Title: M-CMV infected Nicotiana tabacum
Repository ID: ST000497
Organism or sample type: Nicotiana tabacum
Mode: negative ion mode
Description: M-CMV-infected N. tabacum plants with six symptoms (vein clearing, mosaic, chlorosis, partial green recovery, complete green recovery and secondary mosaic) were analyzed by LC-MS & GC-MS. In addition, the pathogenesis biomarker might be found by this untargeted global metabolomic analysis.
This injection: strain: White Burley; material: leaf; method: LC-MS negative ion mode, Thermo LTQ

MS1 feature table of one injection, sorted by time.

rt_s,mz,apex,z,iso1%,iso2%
138,388.4,1.2e3,-,-,-
138,320.4,1.2e3,-,-,-
138,401.1,7.1e2,-,-,-
139,321.2,1.6e3,-,-,-
139,377.2,7.3e2,-,-,-
139,244.2,7.0e2,-,-,-
139,236.8,2.1e3,-,-,-
139,455.2,2.0e3,-,-,-
139,343.2,1.3e3,-,-,-
139,403.2,8.0e2,-,-,-
139,335.3,6.9e2,-,-,-
140,215.1,3.2e3,-,-,-
140,86.2,2.1e3,-,-,-
140,393.1,1.8e3,1,23,-
140,295.3,1.1e3,-,-,-
140,314.5,9.8e2,-,-,-
140,454.5,7.6e2,-,-,-
140,319.4,7.1e2,-,-,-
140,313.2,6.9e2,-,-,-
140,340.8,6.8e2,-,-,-
140,289.2,2.2e3,1,26,-
140,361.2,1.3e3,-,-,-
140,221.0,1.1e3,-,-,-
140,333.2,1.0e3,-,-,-
140,405.1,7.3e2,-,-,-
141,784.2,3.5e3,-,-,-
141,417.3,2.2e3,1,42,-
141,265.1,2.0e3,-,-,-
141,530.3,1.1e3,-,-,-
141,272.1,9.2e2,-,-,-
141,504.2,7.6e2,-,-,-
141,349.2,2.4e3,-,-,-
141,236.5,2.1e3,-,-,-
141,341.8,7.1e2,-,-,-
142,279.1,5.4e3,1,22,-
142,358.5,8.7e2,-,-,-
142,529.5,8.6e2,-,-,-
142,605.2,7.5e2,1,54,-
143,458.4,1.4e3,-,-,-
143,160.2,1.4e3,-,-,-
143,359.3,1.0e3,-,-,-
143,356.4,9.5e2,-,-,-
143,736.5,8.8e2,-,-,-
143,309.2,7.4e2,-,-,-
143,410.8,7.2e2,-,-,-
144,390.0,5.1e3,1,24,12
144,737.0,3.2e3,-,-,-
144,431.1,2.4e3,-,-,-
144,759.2,1.7e3,1,41,26
144,342.3,1.2e3,-,-,-
144,775.2,8.9e2,-,-,-
144,414.1,8.6e2,-,-,-
144,471.3,8.1e2,-,-,-
144,446.3,7.4e2,-,-,-
144,467.3,7.0e2,-,-,-
144,322.9,2.7e3,-,-,-
144,467.8,1.2e3,-,-,-
144,419.3,1.1e3,-,-,-
145,443.0,6.9e2,-,-,-
145,459.1,8.0e2,-,-,-
146,336.3,8.8e2,-,-,-
147,258.5,9.4e2,-,-,-
147,307.1,8.5e2,-,-,-
147,329.2,7.7e2,-,-,-
147,372.6,7.1e2,-,-,-
147,458.3,7.0e2,-,-,-
147,486.2,1.9e3,-,-,-
147,487.3,1.1e3,-,-,-
147,239.0,9.5e2,-,-,-
147,409.0,9.1e2,-,-,-
147,335.0,7.6e2,-,-,-
147,317.0,7.0e2,-,-,-
148,363.2,9.9e2,-,-,-
148,537.2,8.9e2,-,-,-
148,298.0,2.3e3,-,-,-
148,344.2,9.5e2,-,-,-
148,401.0,8.8e2,-,-,-
148,235.1,1.7e3,-,-,-
148,306.2,1.0e3,-,-,-
148,533.2,1.0e3,-,-,-
148,638.7,7.0e2,-,-,-
148,270.4,6.7e2,-,-,-
149,284.3,3.3e3,-,-,-
149,514.9,1.8e3,-,-,-
149,327.3,8.3e2,-,-,-
149,509.2,6.7e2,-,-,-
149,264.1,1.3e3,-,-,-
149,323.2,9.4e2,-,-,-
149,375.1,9.3e2,-,-,-
149,397.2,9.0e2,-,-,-
149,453.3,7.3e2,-,-,-
150,349.1,4.2e3,-,-,-
150,342.2,1.7e3,-,-,-
150,391.1,9.1e2,-,-,-
150,503.9,7.2e2,-,-,-
150,326.1,7.2e2,-,-,-
150,413.5,7.0e2,-,-,-
150,429.1,6.9e2,-,-,-
150,573.3,6.9e2,-,-,-
150,417.3,2.7e3,1,26,-
150,219.1,2.5e3,-,-,-
150,416.5,1.6e3,-,-,-
150,584.3,9.7e2,-,-,-
151,294.2,1.8e3,-,-,-
151,430.2,1.8e3,-,-,-
151,206.2,1.0e3,-,-,-
151,222.7,3.0e3,-,-,-
151,521.2,2.7e3,1,38,-
151,577.2,8.4e2,-,-,-
152,423.4,1.2e3,-,-,-
152,356.2,1.0e3,-,-,-
152,322.3,8.6e2,-,-,-
152,608.3,7.3e2,-,-,-
152,245.0,1.5e3,-,-,-
153,279.2,1.5e3,1,29,-
153,220.2,8.0e2,-,-,-
153,306.7,7.1e2,-,-,-
153,465.3,7.0e2,-,-,-
153,344.3,3.6e3,1,26,-
154,367.2,3.9e3,-,-,-
154,368.0,2.1e3,1,28,-
154,397.2,1.6e3,1,39,-
154,433.3,1.0e3,-,-,-
154,327.0,9.1e2,-,-,-
154,436.2,8.9e2,-,-,-
154,390.4,7.0e2,-,-,-
154,361.1,1.8e3,-,-,-
154,320.3,1.5e3,-,-,-
154,365.3,1.5e3,-,-,-
154,426.2,1.4e3,-,-,-
154,357.3,1.4e3,-,-,-
154,160.2,1.2e3,-,-,-
154,315.1,1.1e3,-,-,-
154,398.4,7.9e2,-,-,-
154,202.1,7.4e2,-,-,-
154,329.1,6.9e2,-,-,-
155,258.5,8.8e2,-,-,-
155,274.2,8.2e2,-,-,-
155,366.3,7.5e2,-,-,-
155,388.2,7.1e2,-,-,-
155,489.2,6.8e2,-,-,-
155,469.3,6.8e2,-,-,-
155,261.0,1.7e3,-,-,-
155,304.7,8.6e2,-,-,-
156,499.4,2.6e3,1,40,-
156,233.1,9.1e2,-,-,-
156,318.5,1.4e3,-,-,-
156,419.3,1.3e3,-,-,-
157,405.1,2.1e3,1,21,-
157,403.1,8.5e2,-,-,-
157,214.2,3.1e3,-,-,-
157,215.1,2.2e3,-,-,-
157,388.7,7.2e2,-,-,-
158,277.1,1.1e3,-,-,-
158,553.4,8.9e2,-,-,-
158,342.2,5.6e3,1,25,-
158,320.4,1.3e3,-,-,-
158,265.1,1.0e3,-,-,-
158,278.4,8.0e2,-,-,-
158,291.1,8.0e2,-,-,-
158,673.0,7.0e2,-,-,-
159,371.3,2.3e3,-,-,-
159,351.1,1.3e3,-,-,-
159,252.1,9.3e2,-,-,-
159,507.3,8.6e2,-,-,-
159,459.3,7.0e2,-,-,-
159,463.1,2.3e3,1,23,-
159,236.4,2.2e3,-,-,-
159,258.9,9.5e2,-,-,-
159,355.8,8.9e2,-,-,-
160,435.5,1.5e3,-,-,-
160,370.2,1.1e3,-,-,-
160,335.2,9.8e2,-,-,-
160,311.1,9.3e2,-,-,-
160,409.3,8.2e2,-,-,-
160,526.2,7.7e2,-,-,-
160,523.4,7.3e2,1,53,-
160,411.1,6.9e2,-,-,-
160,641.6,6.9e2,-,-,-
161,169.1,2.8e3,-,-,-
161,365.2,2.6e3,1,21,-
161,379.1,7.1e2,-,-,-
161,320.1,4.8e3,-,-,-
161,431.2,2.1e3,1,32,-
161,341.1,1.7e3,-,-,-
161,467.2,1.6e3,1,29,-
161,359.1,9.7e2,-,-,-
161,424.9,6.9e2,1,43,-
162,127.0,5.1e3,-,-,-
162,407.1,1.6e3,-,-,-
162,228.2,1.3e3,-,-,-
162,437.2,1.1e3,-,-,-
162,465.3,9.3e2,-,-,-
162,324.1,8.8e2,-,-,-
163,235.1,3.8e3,-,-,-
163,415.1,3.3e3,1,22,-
163,357.0,2.8e3,1,37,-
163,619.2,1.7e3,-,-,-
163,305.1,2.9e3,-,-,-
163,271.2,2.1e3,-,-,-
